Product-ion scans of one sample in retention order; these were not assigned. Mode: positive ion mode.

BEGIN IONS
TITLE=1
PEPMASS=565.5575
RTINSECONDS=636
90.975 9
158.961 17
226.944 13
281.290 15
282.274 93
283.278 22
299.301 24
300.300 6
309.320 15
310.305 100
311.308 23
327.332 33
328.333 12
562.391 4
563.325 5
563.386 6
565.554 10
END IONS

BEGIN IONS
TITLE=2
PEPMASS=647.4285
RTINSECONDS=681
90.978 22
142.939 11
158.963 19
164.917 39
226.949 32
232.904 18
242.921 11
389.243 11
438.287 9
621.414 9
647.423 100
END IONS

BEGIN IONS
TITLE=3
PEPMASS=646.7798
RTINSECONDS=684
90.975 20
107.965 14
117.091 15
142.936 41
158.962 35
164.919 100
226.947 27
232.904 35
389.250 24
409.264 15
447.286 21
505.330 18
621.421 14
END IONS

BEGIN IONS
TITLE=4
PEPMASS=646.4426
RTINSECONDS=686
90.974 20
142.937 48
158.964 26
164.918 100
226.949 41
232.907 45
331.211 15
389.253 19
438.287 15
525.349 16
END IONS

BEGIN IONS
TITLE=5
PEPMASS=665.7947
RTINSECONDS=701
87.042 16
90.976 31
158.964 51
226.948 100
233.176 9
362.930 13
438.282 8
447.289 10
467.304 9
467.812 8
495.262 25
496.269 13
551.327 15
607.391 9
663.431 23
END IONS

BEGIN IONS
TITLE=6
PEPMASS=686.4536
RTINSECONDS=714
87.046 8
90.977 6
107.968 6
158.962 8
226.951 21
467.301 7
671.439 7
683.435 7
683.504 6
684.446 5
686.453 100
END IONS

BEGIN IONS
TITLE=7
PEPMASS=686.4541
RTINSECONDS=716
87.045 14
158.963 12
226.950 19
233.175 5
243.940 5
287.180 5
362.918 5
380.238 7
438.284 5
667.789 6
683.427 5
683.941 10
686.453 100
END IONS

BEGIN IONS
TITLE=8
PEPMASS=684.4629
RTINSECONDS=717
87.045 100
158.961 57
175.132 34
226.950 90
243.944 44
380.250 33
409.268 52
417.244 34
438.291 62
679.454 36
END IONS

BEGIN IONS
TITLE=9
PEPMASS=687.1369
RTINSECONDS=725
87.044 5
90.978 3
117.090 3
158.962 6
226.951 9
243.940 4
331.209 3
371.240 3
380.247 4
389.247 5
409.269 3
447.297 4
505.327 3
621.412 4
679.456 4
685.439 7
687.137 100
END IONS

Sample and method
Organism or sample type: Mus musculus
Acquired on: maXis
Preparation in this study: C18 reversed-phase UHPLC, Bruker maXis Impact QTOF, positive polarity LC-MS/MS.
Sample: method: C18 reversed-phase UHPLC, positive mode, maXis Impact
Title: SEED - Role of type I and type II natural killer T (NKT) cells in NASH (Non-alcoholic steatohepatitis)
